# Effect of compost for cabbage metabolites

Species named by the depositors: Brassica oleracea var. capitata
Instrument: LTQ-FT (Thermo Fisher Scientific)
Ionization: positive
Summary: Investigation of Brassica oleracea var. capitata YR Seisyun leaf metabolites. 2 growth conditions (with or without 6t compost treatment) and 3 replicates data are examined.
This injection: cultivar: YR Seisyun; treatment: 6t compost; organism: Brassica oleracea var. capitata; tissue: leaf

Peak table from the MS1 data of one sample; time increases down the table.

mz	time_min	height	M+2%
728.365	40.20	1.0e4	-
380.037	40.23	1.9e4	-
684.467	40.23	1.1e4	-
610.211	40.23	9.5e3	-
1119.766	40.23	7.0e3	-
223.518	40.26	1.1e4	-
780.556	40.26	1.0e4	-
304.646	40.29	1.1e4	-
117.590	40.29	1.0e4	-
609.236	40.29	9.9e3	-
1104.704	40.33	1.2e4	-
811.440	40.33	7.3e3	-
611.261	40.33	7.0e3	-
376.051	40.33	6.8e3	-
189.015	40.36	1.6e4	-
819.417	40.39	7.7e3	-
266.232	40.42	3.3e4	-
253.086	40.42	2.1e4	-
664.490	40.42	1.4e4	-
610.305	40.42	1.2e4	-
379.045	40.42	1.0e4	-
339.345	40.45	3.1e4	-
792.222	40.45	1.8e4	-
480.157	40.45	1.1e4	-
540.622	40.45	9.2e3	-
389.112	40.48	1.5e4	-
715.454	40.48	1.0e4	-
376.021	40.48	9.7e3	-
216.114	40.48	7.7e3	-
833.501	40.48	7.1e3	-
446.253	40.51	4.4e4	-
794.236	40.51	2.6e4	-
299.149	40.51	2.6e4	-
188.019	40.51	2.4e4	-
790.202	40.51	2.0e4	-
437.193	40.51	1.9e4	-
249.206	40.51	1.6e4	-
792.199	40.51	1.6e4	-
216.119	40.51	1.5e4	-
216.116	40.51	1.3e4	-
